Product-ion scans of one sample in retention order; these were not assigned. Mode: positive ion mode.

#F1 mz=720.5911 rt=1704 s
703.3019;87,
702.5532;400,
701.4543;640,
676.4625;59,
675.0253;84,
657.2233;44,
620.2832;56,
616.7823;48,
605.3075;77,
598.7163;58,
579.3170;813,
578.3328;605,
577.5450;113,
574.8691;44,
537.3392;273,
482.1543;999,
478.2606;166,
369.2189;44

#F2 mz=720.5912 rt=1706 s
711.1990;32,
702.7025;226,
702.0756;95,
701.3613;789,
688.0601;28,
676.1361;50,
657.5060;25,
646.7107;44,
626.1180;60,
601.9515;32,
579.2723;445,
578.2936;506,
577.2500;21,
537.3662;102,
482.1655;999,
478.3661;103,
464.4577;155,
342.1949;35

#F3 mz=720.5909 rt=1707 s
703.1870;107,
702.4129;570,
701.5156;999,
700.5891;178,
692.4969;88,
667.0863;87,
639.9061;75,
605.6497;439,
604.8751;85,
602.2343;71,
583.3674;93,
579.3143;936,
578.4163;605,
562.8365;91,
543.0887;97,
537.5757;80,
482.2642;690,
362.3291;92

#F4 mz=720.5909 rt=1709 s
702.9617;390,
702.2250;364,
701.4443;999,
683.3943;55,
677.4089;168,
674.2128;62,
657.3723;66,
638.8792;34,
605.5598;187,
579.4941;920,
578.8060;212,
578.1214;518,
572.9641;64,
562.2710;72,
537.2950;127,
482.1852;475,
479.3039;39,
464.3705;66

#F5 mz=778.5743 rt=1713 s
760.2321;118,
637.1282;62,
593.3036;21,
418.0889;180,
415.1374;32,
392.1063;999,
390.1906;24,
387.1437;289,
364.0916;69,
361.1544;21,
320.1958;16,
294.1966;135,
266.2151;10

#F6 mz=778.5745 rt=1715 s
760.2451;109,
637.5837;11,
637.0729;43,
593.3832;18,
418.1142;155,
415.2265;20,
392.1161;999,
390.0826;22,
387.1150;279,
364.1076;51,
361.1803;16,
320.3123;11,
294.1663;135

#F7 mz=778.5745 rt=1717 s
760.2703;118,
637.1410;45,
593.4643;16,
418.1349;162,
415.1112;18,
392.1414;999,
390.2276;27,
387.1139;309,
364.1232;49,
361.1627;22,
320.2558;15,
294.1663;165

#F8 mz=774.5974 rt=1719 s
756.3625;45,
731.5822;257,
731.0699;999,
651.4012;22,
633.2537;140,
632.2798;12,
631.4519;29,
611.1179;25,
510.0936;15,
504.2352;14,
490.0266;12,
481.1454;17,
478.0151;13,
463.0381;75,
436.1686;55,
414.1640;42,
339.0754;172,
338.1440;85

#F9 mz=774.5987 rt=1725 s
757.0341;16,
756.3174;57,
731.7010;65,
731.1755;999,
651.3203;44,
633.4083;101,
632.0912;23,
631.0336;11,
506.4413;12,
489.9138;11,
481.0714;31,
463.1315;37,
436.1464;65,
414.2027;59,
339.1932;238,
338.1472;76

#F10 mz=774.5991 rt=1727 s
756.2747;68,
739.3322;10,
731.1602;999,
730.5895;40,
651.3074;35,
633.3154;100,
631.3389;14,
611.3195;19,
510.1752;27,
490.2745;12,
481.0945;32,
463.2444;50,
436.1505;72,
414.0609;89,
339.2467;198,
338.2225;104,
292.3422;10

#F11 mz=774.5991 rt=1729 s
756.7950;15,
756.0891;69,
731.2137;999,
730.6312;64,
651.5994;25,
633.3400;127,
631.2385;21,
524.1992;40,
490.3033;24,
481.0332;47,
463.0935;39,
436.1247;77,
414.1245;50,
389.1653;10,
383.1037;19,
339.1261;270,
338.1418;53,
292.2626;25

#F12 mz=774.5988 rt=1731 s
756.3569;54,
755.6787;18,
741.5374;19,
731.8089;30,
731.1558;999,
730.3934;16,
650.9264;23,
633.3057;114,
632.7773;24,
522.1638;12,
490.2702;15,
481.1116;33,
463.0642;49,
436.0413;103,
414.1474;34,
383.1394;18,
339.1313;280,
338.1678;92

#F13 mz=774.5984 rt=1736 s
756.3962;37,
755.8339;53,
731.1882;999,
651.4457;38,
633.3611;120,
632.4560;13,
504.1485;17,
481.1214;11,
463.1234;34,
436.1266;76,
414.1142;41,
339.0623;223,
338.1241;62

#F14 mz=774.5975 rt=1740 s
756.2518;50,
731.1862;999,
728.2627;10,
675.2079;12,
651.4295;59,
633.3612;105,
632.6494;22,
480.8686;17,
463.1108;29,
436.0076;82,
414.1995;33,
383.2019;13,
339.1068;175,
338.2438;64

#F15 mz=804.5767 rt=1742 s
786.5564;37,
786.0487;18,
619.2552;999,
605.3850;32,
444.2375;64,
441.1512;112,
418.2069;18,
415.1980;22,
390.2499;83,
364.0855;150,
266.2676;31

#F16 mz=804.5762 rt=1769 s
786.3748;83,
785.8392;15,
770.7379;11,
663.1055;13,
619.2750;999,
605.1910;25,
446.1728;148,
444.1838;43,
441.1931;18,
418.2561;22,
415.1664;16,
413.1312;70,
392.0740;253,
390.1987;29,
364.1190;40,
359.0665;15,
294.1981;42

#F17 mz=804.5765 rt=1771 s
786.2609;95,
754.6104;12,
663.2866;21,
619.3002;999,
618.6172;36,
606.4189;14,
605.3405;20,
446.1150;165,
444.1389;30,
441.0732;40,
418.1588;24,
413.1384;95,
392.1195;333,
390.0679;30,
364.0761;62,
359.1498;16,
348.3222;15,
294.1958;53

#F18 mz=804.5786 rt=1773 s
786.3200;99,
663.1058;20,
619.2969;999,
618.6657;29,
605.3807;13,
446.2117;184,
444.1075;41,
441.0854;28,
418.2126;32,
415.0744;14,
413.0932;140,
392.6976;10,
392.1425;559,
390.2250;35,
364.1504;68,
359.2026;18,
348.2596;15,
294.2230;80

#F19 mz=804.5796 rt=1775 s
786.2961;110,
663.2939;14,
619.2978;999,
605.4643;21,
488.6677;13,
446.1795;172,
444.2309;54,
441.1874;37,
418.1919;42,
415.0392;12,
413.1202;178,
392.1299;677,
390.0879;33,
364.0909;66,
359.1946;16,
348.3303;18,
294.2953;103

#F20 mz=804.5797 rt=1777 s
786.8973;17,
786.2261;163,
662.9800;13,
619.3006;999,
606.3932;16,
605.3137;22,
536.0413;11,
446.1503;214,
444.1649;39,
441.2132;32,
418.1441;27,
413.0988;246,
392.0978;889,
390.2323;24,
364.0725;56,
359.1129;22,
348.4035;13,
294.1678;133

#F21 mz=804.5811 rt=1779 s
786.2895;169,
754.5778;12,
663.2728;20,
619.3090;822,
618.7617;41,
605.5471;18,
446.1310;175,
444.1342;51,
441.3561;31,
418.2758;43,
413.0703;287,
392.1512;999,
390.0883;20,
364.1374;60,
359.2677;11,
348.2935;12,
294.1989;136

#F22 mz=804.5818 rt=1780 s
786.2802;118,
663.0338;13,
619.2785;724,
606.4230;15,
605.4133;10,
446.1878;151,
444.2772;25,
441.2129;31,
418.1367;21,
413.1066;264,
392.1335;999,
364.0803;32,
359.2625;13,
355.0796;12,
348.2808;15,
294.2165;126

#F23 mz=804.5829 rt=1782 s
786.8569;12,
786.2640;159,
663.3055;13,
619.2674;386,
606.2896;12,
605.1862;19,
466.1536;11,
446.1667;164,
441.1850;22,
417.9019;19,
413.1251;263,
392.1245;999,
390.0938;11,
364.1642;37,
359.1250;10,
348.2512;12,
294.2197;151

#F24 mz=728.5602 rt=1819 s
710.4152;94,
685.2500;19,
683.2500;14,
598.5000;19,
538.0834;23,
419.9464;63,
392.1964;999,
390.2756;243,
373.0424;52,
364.2645;141,
361.7500;17,
361.1667;16,
337.1183;33,
319.0833;24,
294.2601;112

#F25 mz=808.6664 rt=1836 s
778.5060;385,
765.4557;133,
751.4912;277,
749.3649;999,
748.8580;659,
748.1102;149,
734.3605;137,
694.5392;163,
666.8770;276,
666.3699;203,
665.8380;358,
665.2574;519,
625.2985;123,
605.2515;230,
529.2089;121,
507.0841;276,
504.2946;295,
363.1567;272

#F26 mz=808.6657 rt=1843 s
791.8339;197,
764.8857;170,
749.2029;999,
748.3124;398,
732.7027;83,
666.2819;139,
581.1667;47,
560.8848;102,
523.7281;198,
506.3551;144,
432.9167;37,
417.8333;47,
391.3649;93,
389.2919;124,
386.4226;135,
374.1292;72,
336.1667;36,
266.8333;43

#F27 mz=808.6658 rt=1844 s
791.6216;104,
776.0360;109,
749.3377;999,
747.8832;142,
739.4125;225,
706.3334;78,
667.4521;503,
666.7500;75,
665.6339;129,
616.2884;110,
614.8845;134,
528.2772;186,
506.1235;178,
505.2058;281,
419.3178;329,
392.2975;148,
390.2082;100,
366.7947;129

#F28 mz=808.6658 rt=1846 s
791.0000;51,
789.9703;70,
765.3846;112,
749.7757;108,
749.2702;999,
745.0000;43,
721.1557;171,
678.5834;50,
609.5433;76,
571.3334;49,
529.1667;65,
526.2743;129,
524.2406;151,
477.0000;42,
341.4020;200,
323.0833;57,
317.1667;44,
293.1218;179

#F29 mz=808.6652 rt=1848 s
790.7500;57,
790.1284;531,
758.6132;151,
757.6405;99,
749.7000;216,
749.0975;999,
747.3334;41,
692.9167;43,
667.2465;447,
651.3334;37,
649.1667;59,
551.9674;142,
535.1309;143,
533.0833;39,
503.1432;104,
423.6667;45,
391.2276;93,
293.2895;83

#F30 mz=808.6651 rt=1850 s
790.8406;179,
790.2478;144,
764.8655;154,
760.6185;87,
749.9167;53,
749.2364;999,
743.2027;136,
723.2166;88,
709.2942;92,
667.4160;606,
610.0360;99,
524.3724;57,
523.1302;125,
504.0833;43,
498.2033;73,
391.2093;57,
386.9167;49,
270.9469;95

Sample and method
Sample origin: Homo sapiens
Preparation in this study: Lipid extraction from cultured fibroblasts; lipidomics by LC-MS.
Treatment: human cytomegalovirus infection
Material: fibroblast cells
Genotype: PEX3 knockdown
Study: MetaboLights MTBLS652 - GNPS Infection-Induced Peroxisome Biogenesis Is a Metabolic Strategy for Herpesvirus Replication
Repository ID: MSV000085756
